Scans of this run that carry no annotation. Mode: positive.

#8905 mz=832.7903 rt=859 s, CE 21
101.9393 9
114.0666 10
140.9129 11
149.0447 17
170.1545 11
221.0838 21
222.9305 9
239.0951 29
281.0512 19
299.0617 27
315.3216 9
334.9464 8
355.0698 100
356.0703 20
369.3517 83
400.3460 9
528.2688 10
745.7654 10
802.8600 10
832.7955 12

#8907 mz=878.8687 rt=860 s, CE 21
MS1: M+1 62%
101.1383 21
102.1279 100
175.0836 21
524.5842 22
696.3635 26

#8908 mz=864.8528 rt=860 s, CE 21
104.1043 96
140.8265 86
484.3718 82
769.9398 100

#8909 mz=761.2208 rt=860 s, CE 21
80.9480 16
158.9641 17
184.0733 84
190.1262 8
288.1067 8
299.0614 12
324.0779 9
352.8993 14
488.8688 9
734.2419 10
761.2200 100

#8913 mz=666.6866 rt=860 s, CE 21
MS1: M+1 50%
102.1277 100
173.0617 6
554.3401 7
565.5649 17
666.6851 21

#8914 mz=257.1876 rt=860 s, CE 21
108.9224 1
194.0090 1
195.0130 3
250.9444 1
257.1876 100

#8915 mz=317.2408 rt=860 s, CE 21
52.0442 8
78.0638 8
102.1277 100
134.1634 12
174.9864 8
228.8466 10

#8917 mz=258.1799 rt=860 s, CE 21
59.0582 4
76.0846 4
146.8725 3
196.0048 8
198.1856 5
258.1787 100

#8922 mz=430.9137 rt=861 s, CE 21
50.0357 3
60.0808 12
64.9775 13
98.9843 3
130.0007 3
158.9640 100
213.8842 4
236.0827 3
294.9414 4
403.0948 3
430.9149 20

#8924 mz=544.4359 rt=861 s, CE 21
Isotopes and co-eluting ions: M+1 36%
70.9831 39
152.0977 49
224.0212 54
227.0835 100
270.0447 52
321.0219 45

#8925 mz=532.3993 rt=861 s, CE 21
142.1226 100
262.9323 41
316.0250 38
361.2826 47
403.8952 47
467.1487 44

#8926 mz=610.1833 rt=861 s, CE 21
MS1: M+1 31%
78.9236 9
222.7648 9
299.0611 12
355.0696 72
610.1840 100

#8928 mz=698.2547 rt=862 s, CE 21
102.1279 33
124.0132 21
172.8029 21
221.0846 56
239.0949 36
262.1065 22
295.1042 27
347.0173 20
369.1214 43
459.5136 26
647.4172 21
698.2537 100

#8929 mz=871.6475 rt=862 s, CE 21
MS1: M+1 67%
91.8737 13
191.1628 15
209.2012 100
218.8123 15
280.8461 16
551.6963 16
624.5402 14
852.3798 16

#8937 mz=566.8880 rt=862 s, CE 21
105.0088 29
125.0646 32
158.9640 100
180.7971 30
212.0841 41
282.2791 80
282.2979 64
283.2835 62
299.3051 60
300.3116 36
310.3093 50
311.3134 63
318.1964 32
327.3373 41
328.3416 54
353.8326 38
401.7132 47
430.9148 68
486.7223 35

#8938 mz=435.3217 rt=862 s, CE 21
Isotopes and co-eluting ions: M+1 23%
203.1085 89
222.8369 79
336.6893 100
364.1934 89

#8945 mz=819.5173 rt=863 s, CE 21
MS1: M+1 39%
156.1748 100
255.7320 46
265.9556 49
456.8646 56
471.9031 52
592.5992 61
635.1964 60

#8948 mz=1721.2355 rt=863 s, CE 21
194.7487 90
312.2785 93
318.2531 79
343.8829 76
358.4631 81
1216.7955 100

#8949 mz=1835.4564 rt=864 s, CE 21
150.0360 69
191.4423 76
198.4604 94
200.3919 87
225.0622 68
289.0895 75
311.0041 79
548.7081 79
756.7797 88
907.7062 84
1386.7290 92
1508.6591 78
1724.8790 100
1795.8062 97

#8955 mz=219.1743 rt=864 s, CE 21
108.1238 2
119.9151 2
219.1744 100

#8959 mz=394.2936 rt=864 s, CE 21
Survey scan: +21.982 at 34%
51.0467 31
54.0776 34
65.9477 31
150.0267 48
150.0532 34
209.1177 100
218.9319 38
339.2993 36
394.2967 50

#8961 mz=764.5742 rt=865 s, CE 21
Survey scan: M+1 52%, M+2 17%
102.1276 100
607.3910 1
663.4534 2
764.5737 36

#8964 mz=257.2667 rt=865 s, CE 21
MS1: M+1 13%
70.9174 1
93.0635 1
128.9309 1
194.0089 1
195.0130 3
196.0056 1
257.2668 100

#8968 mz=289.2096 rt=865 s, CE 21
55.2503 14
56.0260 11
56.6277 12
58.5827 12
72.8144 11
88.1120 100
88.9826 11
97.8142 12
183.4516 12

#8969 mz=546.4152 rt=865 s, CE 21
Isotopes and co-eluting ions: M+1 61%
57.9588 36
59.0552 33
94.0692 40
114.9983 39
120.8563 35
152.0078 36
156.1385 100
172.0206 39
174.8687 38
229.0794 45
290.8083 34
336.3165 36
398.7781 37
466.3010 41
479.4709 40

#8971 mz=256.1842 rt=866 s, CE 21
88.0757 1
125.1073 1
194.0093 5
256.1841 100

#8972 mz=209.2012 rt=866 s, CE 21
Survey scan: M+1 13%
149.0232 4
167.0338 1
209.2010 100

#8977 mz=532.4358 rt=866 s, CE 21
107.8797 21
123.9406 21
142.1226 83
203.0851 100

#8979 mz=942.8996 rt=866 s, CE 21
102.1275 100
118.0688 46
152.1074 44
397.9366 42
631.9468 45

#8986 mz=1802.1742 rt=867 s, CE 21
158.1775 48
188.8361 45
202.0887 100
289.9221 62
395.1595 61
467.2552 56
469.2513 62
624.8387 63

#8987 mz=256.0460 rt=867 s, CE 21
88.0757 8
125.1072 8
194.0092 63
256.0461 100

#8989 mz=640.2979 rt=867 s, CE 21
102.1276 100
103.1310 21
219.0024 11
248.9408 14
254.0344 11
570.4105 11

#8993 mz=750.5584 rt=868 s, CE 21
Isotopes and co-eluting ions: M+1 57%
88.1120 100
551.3292 1
607.3894 1
663.4492 1
750.5583 58

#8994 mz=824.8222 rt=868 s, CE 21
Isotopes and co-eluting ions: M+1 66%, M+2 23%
88.1124 59
88.9000 48
102.9554 48
110.9873 42
120.0481 51
181.1348 49
194.2097 55
292.0666 52
331.2174 47
551.5041 74
824.8254 100

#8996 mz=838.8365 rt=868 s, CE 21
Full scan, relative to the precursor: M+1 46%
100.0828 39
158.9642 100
194.9541 36
369.8337 38
430.9131 71
838.8425 47

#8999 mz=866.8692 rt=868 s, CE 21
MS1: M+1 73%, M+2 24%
102.1276 100
116.9845 3
160.1051 3
375.7264 3
488.5954 3
546.3443 3

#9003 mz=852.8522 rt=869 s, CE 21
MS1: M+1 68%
109.0232 48
156.0241 52
205.8225 44
209.8315 46
503.7917 47
551.5067 61
579.5325 100
648.8450 51
662.9006 51
828.2247 53
852.8569 58

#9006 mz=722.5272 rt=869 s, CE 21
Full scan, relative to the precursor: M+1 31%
92.0794 3
93.1256 2
126.0715 3
266.1376 3
276.1893 3
334.1823 2
363.9681 3
416.4182 3
495.2660 10
551.3292 22
607.3901 36
663.4529 41
676.5929 3
722.5272 100

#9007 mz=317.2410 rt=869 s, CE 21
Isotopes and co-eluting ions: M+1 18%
52.9630 8
56.8926 8
84.9911 8
102.1277 100
107.0822 9
149.0497 9
188.9946 9
215.0566 9
260.9947 8
310.3525 7

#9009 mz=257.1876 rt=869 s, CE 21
80.1125 1
96.9554 1
146.1010 1
195.0123 2
196.0050 1
220.1986 1
257.1874 100

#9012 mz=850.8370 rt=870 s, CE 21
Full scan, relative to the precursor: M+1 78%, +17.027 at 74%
150.0710 32
156.1385 41
257.1883 39
398.4411 45
577.5198 36
792.6908 32
825.1707 30
826.8072 34
850.8322 100

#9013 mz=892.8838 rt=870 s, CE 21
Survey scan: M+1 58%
102.1277 100
138.9562 3
357.6659 2
565.0992 3
653.2911 3
715.7070 3
833.1208 2
892.8956 8

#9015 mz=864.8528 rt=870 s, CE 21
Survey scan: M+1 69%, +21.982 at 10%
102.1279 87
105.0700 93
106.1072 74
155.8207 82
200.2019 82
202.1807 77
211.1408 78
258.0013 76
342.3774 79
383.6960 86
765.1818 100
817.9483 82
864.8576 89

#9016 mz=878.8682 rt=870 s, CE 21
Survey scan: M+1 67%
99.8502 89
134.0294 77
134.1369 79
135.0215 85
150.1946 75
170.1278 83
174.0173 78
411.8240 79
413.2657 97
685.9633 100

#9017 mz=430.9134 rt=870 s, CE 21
58.0357 3
60.0809 8
64.9774 15
97.1014 3
98.9843 4
146.9410 3
158.9641 100
208.2582 4
226.1011 3
294.9395 4
311.2942 3
430.9147 20

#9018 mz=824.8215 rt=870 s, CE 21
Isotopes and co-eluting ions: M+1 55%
88.1123 54
164.0915 50
202.0888 100
461.4136 61
614.8746 64

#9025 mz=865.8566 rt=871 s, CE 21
102.1277 100
227.2058 25
232.1838 24
267.2382 25
299.8688 25
316.8463 24
701.5198 29
863.7366 39
865.8563 56

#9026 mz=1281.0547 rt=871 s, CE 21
161.1324 17
197.0813 36
295.1588 10
369.3519 99
548.9679 12
714.9726 15
895.6806 14
1132.5833 12
1209.0491 17
1216.7111 13
1264.0342 27
1281.0551 100

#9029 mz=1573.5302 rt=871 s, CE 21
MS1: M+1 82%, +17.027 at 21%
156.0128 14
166.7599 13
169.7540 14
187.5408 14
189.2181 14
202.7497 13
230.9144 13
234.0200 13
369.3521 100
370.3548 42
430.4789 14
530.6628 15
868.5144 14

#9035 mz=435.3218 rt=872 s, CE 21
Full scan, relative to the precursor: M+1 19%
113.0699 24
149.8506 23
340.4015 26
435.3250 100

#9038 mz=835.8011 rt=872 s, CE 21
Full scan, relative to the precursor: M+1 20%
92.9320 72
107.1429 65
172.1702 100
218.2288 67
234.9212 74
284.6899 57
321.3419 69
355.0723 71
356.0717 75
357.0670 72
369.3514 96
680.5763 84

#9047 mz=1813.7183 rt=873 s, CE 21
267.4030 86
298.2607 92
298.3851 91
316.4234 79
316.7575 100
318.1534 97
398.1765 91
521.0434 92
726.5168 86
747.8709 82
940.5714 90
1661.4438 100

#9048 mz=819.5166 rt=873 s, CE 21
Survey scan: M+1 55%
94.1314 59
202.0655 100
389.4125 64
569.2426 63

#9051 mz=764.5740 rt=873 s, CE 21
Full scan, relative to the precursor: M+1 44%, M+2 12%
102.1277 100
607.3914 1
663.4533 1
764.5738 36

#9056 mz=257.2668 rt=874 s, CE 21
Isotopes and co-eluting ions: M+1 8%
51.9063 1
51.9164 1
59.0309 1
88.0532 1
194.0088 1
195.0124 2
196.0050 2
222.1824 1
257.2669 100

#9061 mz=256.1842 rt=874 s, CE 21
125.1073 1
194.0092 5
256.1840 100

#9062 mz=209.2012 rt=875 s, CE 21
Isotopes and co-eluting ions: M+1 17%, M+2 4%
149.0234 4
167.0340 1
209.2010 100

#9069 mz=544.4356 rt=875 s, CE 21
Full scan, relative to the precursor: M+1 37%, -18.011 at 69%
68.0354 35
158.9637 100
167.9930 60
211.1240 35
227.0835 79
331.0223 45
342.9413 39

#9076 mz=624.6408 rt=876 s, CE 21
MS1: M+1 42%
88.1121 100
128.9122 7
158.9643 11
206.8381 7
238.2444 6
239.0949 11
295.1024 13
299.3054 7
351.3195 8
400.0475 7
468.6686 6
491.1903 6
513.2548 11
537.5362 7
565.5648 14
624.6324 49

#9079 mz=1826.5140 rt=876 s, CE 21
180.6252 71
274.9364 91
464.7534 93
568.5526 100
732.1935 89
761.4004 80
1220.7750 84
1699.4982 89

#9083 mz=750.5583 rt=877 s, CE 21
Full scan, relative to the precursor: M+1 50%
88.1120 100
607.3890 2
663.4545 1
750.5580 62

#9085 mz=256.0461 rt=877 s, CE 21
88.0758 7
125.1073 8
194.0091 60
256.0459 100

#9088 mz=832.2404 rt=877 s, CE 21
110.9835 6
113.0137 6
158.9637 10
168.1754 8
170.1903 9
221.0843 9
281.0520 11
299.0621 12
329.9394 6
355.0698 61
415.0379 8
476.7015 7
832.2388 100

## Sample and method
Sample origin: Homo sapiens; human cytomegalovirus
Instrument: Thermo Orbitrap Exploris 240
Preparation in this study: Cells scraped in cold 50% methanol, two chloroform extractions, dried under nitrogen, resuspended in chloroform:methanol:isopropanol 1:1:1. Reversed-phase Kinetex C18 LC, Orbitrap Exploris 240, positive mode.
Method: positive mode, reversed phase C18
Time: 72 hours post infection
Treatment: HCMV infection with vehicle (water)
Material: cultured primary fibroblast cells
Strain: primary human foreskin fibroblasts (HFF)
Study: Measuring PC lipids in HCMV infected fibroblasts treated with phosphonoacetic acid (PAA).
